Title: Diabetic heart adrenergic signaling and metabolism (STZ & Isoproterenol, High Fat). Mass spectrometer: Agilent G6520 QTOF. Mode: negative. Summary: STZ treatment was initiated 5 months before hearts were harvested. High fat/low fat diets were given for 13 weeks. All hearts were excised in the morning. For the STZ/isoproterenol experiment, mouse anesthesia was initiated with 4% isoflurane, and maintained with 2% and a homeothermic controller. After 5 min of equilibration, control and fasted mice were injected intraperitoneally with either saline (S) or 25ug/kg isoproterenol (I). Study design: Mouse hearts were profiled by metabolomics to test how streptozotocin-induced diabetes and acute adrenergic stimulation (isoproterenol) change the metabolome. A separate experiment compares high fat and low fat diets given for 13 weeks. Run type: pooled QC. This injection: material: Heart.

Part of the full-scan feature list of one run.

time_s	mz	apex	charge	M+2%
176	498.241	3.5e3	-	-
176	989.560	2.7e3	1	-
176	486.272	1.4e3	-	-
176	177.155	1.2e3	-	-
176	197.032	8.5e2	-	-
177	977.530	3.5e3	1	-
177	351.204	3.3e3	1	-
177	140.005	2.2e3	-	-
177	963.556	1.7e3	1	76
177	298.170	1.3e3	-	-
177	1043.521	9.2e2	-	-
177	365.220	8.9e2	-	-
178	395.235	3.2e3	-	-
178	979.541	3.0e3	-	-
178	936.541	2.8e3	1	81
178	458.245	1.9e3	-	-
178	300.185	1.8e3	-	-
178	999.523	1.8e3	-	-
178	490.298	1.6e3	-	-
178	1011.544	1.2e3	-	-
178	218.973	1.1e3	-	-
178	434.248	1.1e3	-	-
178	761.522	1.0e3	-	-
178	409.236	9.8e2	-	-
179	279.218	4.8e3	1	-
179	506.303	4.2e3	1	-
179	439.259	2.2e3	1	-
179	915.543	1.7e3	1	-
179	941.560	1.6e3	1	-
179	256.223	1.4e3	-	-
179	442.125	1.2e3	-	-
180	981.556	4.5e3	1	-
180	957.558	3.9e3	1	-
180	425.239	3.7e3	1	-
180	917.565	3.3e3	1	23
180	534.221	2.7e3	1	-
180	494.223	2.6e3	1	50
180	943.579	2.2e3	1	-
180	168.978	2.0e3	-	-
180	953.531	1.9e3	1	-
180	467.284	1.9e3	-	-
180	520.239	1.8e3	-	-
180	289.049	1.1e3	-	-
180	929.538	1.1e3	1	-
180	563.287	9.1e2	-	-
181	323.176	4.6e3	1	-
181	494.304	3.9e3	1	-
181	503.272	3.4e3	-	-
181	955.542	3.1e3	-	-
181	241.061	2.8e3	-	-
181	939.539	2.4e3	1	-
181	469.265	2.2e3	1	-
181	486.274	1.9e3	-	-
181	518.246	1.6e3	-	-
181	451.274	1.6e3	-	-
181	513.288	1.3e3	-	-
181	552.202	1.3e3	-	-
181	584.324	1.1e3	-	-
181	724.352	1.1e3	1	-
181	380.960	1.0e3	-	-
182	933.560	4.3e3	1	22
182	983.568	4.1e3	1	-
182	537.230	2.6e3	-	-
182	945.594	2.3e3	1	33
182	411.224	2.2e3	-	-
182	931.553	1.6e3	1	-
182	236.018	1.4e3	-	-
182	368.210	1.0e3	-	-
183	596.202	2.0e3	1	-
183	455.255	1.9e3	-	-
183	318.966	1.8e3	-	-
183	435.196	1.3e3	-	-
183	556.268	1.3e3	-	-
183	813.480	1.2e3	-	-
183	967.572	1.1e3	-	-
183	905.531	9.8e2	-	-
183	543.289	8.6e2	-	-
184	397.209	4.7e3	1	-
184	377.220	2.9e3	-	-
184	529.280	1.2e3	-	-
184	499.262	1.1e3	-	-
184	568.178	9.1e2	-	-
185	441.234	2.9e3	-	-
185	554.220	2.5e3	1	-
185	285.095	1.8e3	-	-
185	233.064	1.1e3	-	-
185	313.087	8.7e2	-	-
186	913.537	2.1e3	-	-
186	318.969	2.0e3	-	-
186	485.259	1.9e3	-	-
186	509.197	1.7e3	-	-
186	530.283	1.1e3	-	-
186	490.299	9.4e2	-	-
186	272.157	9.0e2	-	-
186	122.960	8.7e2	-	-
186	584.331	8.5e2	-	-
187	836.512	2.7e3	1	-
187	467.308	2.1e3	-	-
187	269.040	2.0e3	-	-
187	248.960	1.2e3	-	-
188	492.324	3.0e3	1	-
188	583.241	1.3e3	-	-
188	176.035	1.2e3	-	-
188	848.586	1.1e3	-	-
188	810.496	1.1e3	-	-
188	602.285	8.7e2	-	-
189	287.148	4.8e3	-	-
189	812.484	2.1e3	-	-
189	431.094	1.4e3	-	-
189	1186.110	1.2e3	-	-
189	747.532	1.1e3	-	-
189	898.510	8.9e2	-	-
189	849.602	8.7e2	-	-
190	213.113	2.8e3	-	-
190	60.989	1.5e3	-	-
190	747.538	1.2e3	-	-
190	804.485	1.0e3	-	-
191	163.051	3.5e3	-	-
191	914.521	2.9e3	-	-
191	569.232	1.9e3	-	-
191	778.480	1.3e3	-	-
191	834.497	1.1e3	-	-
192	268.970	3.8e3	-	-
192	912.536	3.4e3	-	-
192	289.127	2.1e3	-	-
192	339.347	8.5e2	-	-
193	263.105	2.2e3	-	-
193	337.081	1.5e3	-	-
193	822.498	8.7e2	-	-
194	383.128	2.9e3	1	49
194	168.057	2.6e3	-	-
195	154.938	1.3e3	-	-
195	788.485	1.2e3	1	-
195	223.077	1.1e3	-	-
195	288.151	1.0e3	-	-
195	1154.711	9.5e2	1	-
196	839.495	3.1e3	-	-
197	303.188	2.6e3	-	-
197	434.220	2.0e3	-	-
197	271.085	1.0e3	-	-
198	197.018	9.4e2	-	-
199	1140.692	1.3e3	1	45
199	371.109	1.3e3	-	-
199	418.281	9.9e2	-	-
201	135.041	1.4e3	-	-
201	271.082	1.1e3	-	-
201	886.490	9.4e2	1	-
201	776.436	1.5e3	1	-
201	442.120	1.2e3	-	-
201	826.457	8.7e2	-	-
202	828.516	3.1e3	-	-
202	523.261	1.1e3	-	-
202	773.416	9.4e2	-	-
203	875.531	2.5e3	-	-
203	399.237	2.3e3	1	-
203	143.033	2.0e3	-	-
203	141.008	1.8e3	-	-
203	771.459	1.2e3	-	-
203	116.961	1.1e3	-	-
203	410.222	9.9e2	-	-
203	947.505	9.0e2	-	-
203	208.060	9.0e2	-	-
203	355.096	8.9e2	-	-
204	242.066	4.5e3	-	-
204	858.499	1.4e3	1	-
205	275.155	3.8e3	-	-
205	445.350	2.8e3	-	-
205	829.519	2.1e3	-	-
205	446.326	1.3e3	-	-
205	218.024	1.2e3	-	-
205	825.449	8.9e2	-	-
206	769.456	2.3e3	-	-
206	211.068	2.2e3	-	-
206	323.152	1.5e3	-	-
206	946.501	1.4e3	-	-
206	635.185	1.3e3	-	-
206	970.545	1.1e3	1	-
206	92.922	1.0e3	-	-
207	258.061	2.8e3	-	-
207	924.464	2.5e3	-	-
207	165.066	1.4e3	-	-
207	765.427	9.6e2	-	-
207	636.186	8.9e2	-	-
207	825.460	8.7e2	-	-
208	775.429	2.7e3	-	-
208	923.464	1.7e3	-	-
208	279.027	9.6e2	-	-
208	188.034	8.6e2	-	-
209	874.529	4.5e3	-	-
209	222.087	3.8e3	-	-
209	743.438	3.3e3	1	-
209	283.121	1.5e3	-	-
209	381.264	1.1e3	-	-
209	948.507	9.8e2	-	-
210	409.292	2.9e3	-	-
210	986.564	2.0e3	-	-
210	285.087	1.9e3	-	-
210	260.058	1.2e3	-	-
211	900.543	4.9e3	1	24
211	925.469	1.5e3	1	-
211	788.501	1.3e3	-	-
211	851.523	8.9e2	-	-
212	922.462	3.0e3	-	-
212	359.104	1.0e3	-	-
213	383.280	2.7e3	-	-
213	209.073	2.4e3	-	-
213	151.052	2.2e3	-	-
213	309.141	1.3e3	-	-
215	959.614	1.6e3	1	-
215	313.223	1.5e3	-	-
215	987.568	1.4e3	1	-
215	337.078	1.3e3	-	-
215	479.157	1.3e3	-	-
215	271.089	9.1e2	-	-
216	343.247	3.0e3	-	-
216	168.980	2.8e3	-	-
216	791.470	2.4e3	1	-
216	410.131	1.3e3	-	-
217	339.097	1.1e3	-	-
218	191.170	4.5e3	-	-
218	851.530	1.5e3	-	-
218	93.063	9.9e2	-	-
218	735.393	8.7e2	-	-
219	175.140	2.9e3	-	-
219	249.172	1.8e3	-	-
219	733.372	1.7e3	1	-
219	792.479	1.5e3	-	-
219	153.083	1.2e3	-	-
219	590.422	1.2e3	1	-
219	479.164	1.0e3	1	-
220	761.552	4.3e3	-	-
220	767.462	3.8e3	-	-
220	349.200	3.1e3	1	-
220	539.261	2.9e3	-	-
220	135.109	2.7e3	-	-
220	395.207	2.0e3	-	-
220	121.095	1.5e3	-	-
220	776.460	9.7e2	1	-
220	221.144	9.7e2	-	-
220	735.386	9.5e2	-	-
221	677.430	3.7e3	1	-
221	229.184	3.3e3	-	-
221	679.445	3.0e3	1	-
221	826.491	2.0e3	-	-
221	193.113	1.8e3	-	-
221	1031.777	1.6e3	-	-
221	413.230	1.5e3	1	-
221	1159.940	1.3e3	-	-
221	149.125	1.1e3	-	-
221	764.516	1.1e3	-	-
221	147.109	1.1e3	-	-
221	479.159	1.1e3	1	-
221	1162.795	1.1e3	1	-
221	163.066	1.0e3	-	-
221	289.052	1.0e3	-	-
221	207.125	9.3e2	-	-
221	914.549	9.0e2	-	-
222	326.204	3.1e3	-	-
222	114.023	2.6e3	-	-
222	219.128	1.8e3	-	-
222	681.461	1.7e3	-	-
222	406.144	1.4e3	-	-
222	167.098	1.3e3	-	-
222	212.078	1.3e3	-	-
222	403.160	9.1e2	-	-
223	616.446	2.3e3	-	-
223	401.151	1.8e3	-	-
223	407.240	1.3e3	-	-
223	161.124	1.2e3	-	-
223	540.265	1.1e3	-	-
223	824.512	9.3e2	-	-
223	157.112	8.8e2	-	-
224	850.532	2.6e3	-	-
224	1029.766	2.2e3	1	-
224	768.466	2.1e3	-	-
224	389.207	1.9e3	-	-
224	243.056	1.7e3	-	-
224	170.070	1.2e3	-	-
224	925.458	1.1e3	-	-
224	1118.746	1.0e3	-	-
225	737.510	4.7e3	1	51
225	367.213	4.3e3	1	-
225	653.431	2.5e3	1	-
225	655.446	2.3e3	1	-
225	762.551	2.1e3	-	-
225	177.155	2.0e3	-	-
225	389.201	1.9e3	-	-
225	876.539	1.9e3	-	-
225	120.034	9.4e2	-	-
225	1032.778	8.7e2	-	-
225	499.349	8.7e2	-	-
225	688.521	8.7e2	-	-
226	319.251	3.8e3	-	-
226	792.492	1.5e3	-	-
226	351.215	1.5e3	-	-
226	443.126	1.1e3	-	-
226	513.315	9.4e2	-	-
227	231.200	2.2e3	-	-
227	299.235	1.2e3	-	-
227	423.230	1.2e3	-	-
227	745.450	8.7e2	-	-
228	319.248	4.5e3	1	83
228	361.290	2.3e3	-	-
228	847.612	1.1e3	-	-
228	872.537	9.5e2	-	-
229	631.447	2.7e3	1	-
229	635.477	1.1e3	-	-
230	629.432	2.6e3	1	-
230	633.461	1.8e3	1	-
230	289.203	1.8e3	-	-
230	371.213	1.1e3	-	-
230	387.304	9.1e2	-	-
230	726.531	8.8e2	-	-
231	602.424	2.6e3	-	-
231	487.306	2.5e3	-	-
231	243.052	2.0e3	-	-
231	1130.743	9.8e2	1	-
232	143.027	2.9e3	-	-
232	603.425	1.7e3	-	-
232	271.217	1.6e3	-	-
232	763.517	1.5e3	-	-
232	299.240	1.5e3	-	-
232	835.486	8.8e2	-	-
232	381.190	8.8e2	-	-
233	607.447	3.7e3	1	-
233	481.271	2.9e3	1	-
233	1005.767	1.6e3	-	-
233	806.497	1.1e3	-	-
234	776.487	9.3e2	-	-
235	481.266	3.2e3	1	-
235	609.462	2.0e3	-	-
235	764.509	1.3e3	-	-
236	291.220	2.6e3	-	-
236	1138.803	2.4e3	1	-
236	945.602	2.0e3	1	-
236	613.493	1.5e3	-	-
236	156.056	1.2e3	-	-
237	869.507	2.3e3	-	-
237	1093.880	1.6e3	-	-
237	687.519	1.6e3	-	-
238	321.230	4.5e3	-	-
238	312.280	2.4e3	-	-
238	362.221	1.9e3	-	-
238	826.511	1.9e3	-	-
238	263.225	1.7e3	-	-
238	821.497	1.2e3	-	-
239	216.025	4.7e3	-	-
239	489.324	3.0e3	1	-
239	743.456	2.0e3	-	-
240	161.036	4.0e3	-	-
240	180.050	3.2e3	-	-
240	493.305	1.8e3	-	-
240	1072.758	1.5e3	-	-
240	1092.812	1.3e3	-	-
241	784.465	4.9e3	1	-
241	317.205	4.4e3	1	-
241	420.292	2.8e3	-	-
241	834.484	2.0e3	-	-
241	762.502	1.9e3	-	-
241	611.479	1.8e3	-	-
241	1091.861	1.8e3	-	-
241	1096.773	1.7e3	-	-
241	601.439	1.4e3	-	-
241	364.219	1.4e3	-	-
241	1094.772	1.4e3	-	-
241	685.373	1.3e3	-	-
241	806.503	1.1e3	-	-
242	186.998	4.7e3	-	-
242	574.427	3.9e3	-	-
242	369.103	3.6e3	-	-
242	820.494	3.6e3	-	-
242	599.423	2.7e3	-	-
242	1093.871	1.7e3	-	-
242	1090.799	1.5e3	-	-
242	422.213	1.2e3	-	-
243	587.477	2.9e3	-	-
243	261.210	2.7e3	-	-
243	597.407	2.5e3	-	-
243	766.510	2.1e3	-	-
243	1070.752	1.9e3	1	-
243	579.416	1.9e3	-	-
243	768.480	1.6e3	-	-
243	1106.745	1.4e3	1	-
243	764.506	1.3e3	-	-
244	271.226	3.0e3	-	-
244	373.222	2.5e3	-	-
244	1065.811	2.2e3	-	-
244	985.793	2.0e3	-	-
244	107.032	1.3e3	-	-
245	1034.745	2.9e3	1	-
245	71.009	2.3e3	-	-
245	318.992	1.4e3	-	-
245	131.027	1.3e3	-	-
245	1198.182	1.3e3	-	-
246	1088.787	4.6e3	1	-
246	457.263	3.4e3	-	-
246	1058.744	3.2e3	1	-
246	559.448	3.0e3	1	-
246	365.230	2.0e3	-	-
246	810.484	1.8e3	1	-
